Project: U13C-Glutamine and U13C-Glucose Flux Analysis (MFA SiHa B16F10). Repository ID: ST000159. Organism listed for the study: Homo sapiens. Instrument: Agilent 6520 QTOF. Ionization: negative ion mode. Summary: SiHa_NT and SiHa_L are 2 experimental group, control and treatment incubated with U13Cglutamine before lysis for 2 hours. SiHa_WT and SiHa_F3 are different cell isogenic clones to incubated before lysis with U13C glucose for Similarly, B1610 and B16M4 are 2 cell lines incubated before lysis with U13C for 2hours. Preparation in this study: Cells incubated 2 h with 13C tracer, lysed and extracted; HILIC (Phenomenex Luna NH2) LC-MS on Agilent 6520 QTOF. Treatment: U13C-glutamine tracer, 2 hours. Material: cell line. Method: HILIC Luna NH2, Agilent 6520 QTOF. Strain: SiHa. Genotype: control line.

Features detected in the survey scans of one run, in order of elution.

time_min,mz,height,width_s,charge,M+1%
27.28,610.345,9.5e2,35,-,-
27.28,213.187,9.4e2,4,-,-
27.30,461.291,2.7e3,55,-,-
27.30,390.253,1.8e3,19,-,-
27.30,448.269,1.7e3,22,-,-
27.30,195.027,1.3e3,18,-,-
27.30,196.995,1.2e3,132,-,-
27.30,408.991,1.2e3,22,-,-
27.30,371.867,1.2e3,18,-,-
27.30,217.102,1.1e3,74,-,-
27.30,420.241,9.4e2,8,-,-
27.32,361.189,1.7e3,77,-,-
27.32,268.154,1.3e3,7,-,-
27.32,380.976,1.2e3,30,-,-
27.32,673.371,1.2e3,59,-,-
27.32,347.208,1.2e3,18,-,-
27.32,460.302,1.1e3,20,-,-
27.32,490.299,1.0e3,6,-,-
27.33,174.059,2.9e3,147,-,-
27.33,271.227,1.8e3,6,-,-
27.33,435.279,1.6e3,45,-,-
27.33,519.323,1.3e3,5,-,-
27.33,514.674,1.2e3,17,-,-
27.33,334.144,1.2e3,23,-,-
27.33,499.293,1.0e3,21,-,-
27.33,623.365,1.0e3,31,-,-
27.33,134.973,9.9e2,89,-,-
27.33,327.030,9.0e2,17,-,-
27.37,494.968,1.7e3,16,-,-
27.37,617.359,1.4e3,16,-,-
27.37,463.278,1.3e3,27,-,-
27.37,645.360,1.2e3,35,-,-
27.37,737.363,1.0e3,21,-,-
27.37,295.160,9.9e2,7,-,-
27.37,791.419,9.0e2,28,-,-
27.38,447.274,2.7e3,75,-,-
27.38,177.040,1.8e3,50,-,-
27.38,239.061,1.0e3,11,-,-
27.38,444.970,1.0e3,7,-,-
27.38,350.102,9.6e2,10,-,-
27.40,489.294,1.3e3,33,-,-
27.40,462.285,1.0e3,16,-,-
27.40,363.205,9.6e2,38,-,-
27.42,517.091,2.3e3,16,1,30
27.42,281.249,1.2e3,17,-,-
27.42,391.253,9.2e2,5,-,-
27.43,643.360,1.6e3,11,-,-
27.43,423.267,1.2e3,7,-,-
27.43,544.963,1.1e3,12,-,-
27.43,487.289,9.2e2,16,-,-
27.45,279.163,2.0e3,27,-,-
27.45,347.212,1.3e3,33,-,-
27.45,430.974,1.3e3,31,-,-
27.45,476.302,1.2e3,11,-,-
27.45,446.271,9.7e2,21,-,-
27.45,277.121,9.6e2,11,-,-
27.45,320.159,9.3e2,12,-,-
27.47,330.990,1.8e3,48,-,-
27.48,208.071,2.1e3,56,-,-
27.48,261.128,1.5e3,54,-,-
27.48,418.249,1.4e3,82,-,-
27.48,493.312,1.1e3,27,-,-
27.48,278.152,9.0e2,26,-,-
27.48,474.287,9.0e2,20,-,-
27.50,350.109,8.9e2,17,-,-
27.52,297.151,1.4e3,16,-,-
27.52,150.937,1.3e3,58,-,-
27.52,749.294,1.2e3,16,-,-
27.53,233.047,1.3e3,11,-,-
27.53,491.298,1.2e3,21,1,47
27.55,347.099,1.5e3,24,-,-
27.55,202.054,1.1e3,71,-,-
27.55,120.038,1.1e3,23,-,-
27.55,195.910,9.8e2,16,-,-
27.57,483.302,1.2e3,15,-,-
27.57,339.187,1.0e3,10,-,-
27.57,457.289,1.0e3,28,-,-
27.57,353.858,9.7e2,58,-,-
27.58,390.251,1.6e3,37,-,-
27.58,291.100,1.2e3,10,-,-
27.60,517.097,1.7e3,9,-,-
27.62,247.045,1.1e3,12,-,-
27.63,192.070,2.2e3,115,-,-
27.65,434.290,1.2e3,30,-,-
27.65,609.353,1.1e3,23,-,-
27.65,591.338,1.1e3,24,-,-
27.65,236.173,9.9e2,21,-,-
27.67,520.112,2.2e3,24,-,-
27.67,493.310,1.1e3,24,-,-
27.67,617.355,9.2e2,35,-,-
27.67,480.181,8.9e2,14,-,-
27.68,318.148,1.4e3,34,-,-
27.68,195.907,1.1e3,21,-,-
27.70,272.882,1.7e3,38,-,-
27.70,546.115,1.3e3,26,-,-
27.70,120.035,9.7e2,13,-,-
27.72,545.100,2.3e3,30,-,-
27.72,272.885,1.5e3,12,-,-
27.72,448.266,1.3e3,8,-,-
27.73,521.109,2.7e3,28,1,50
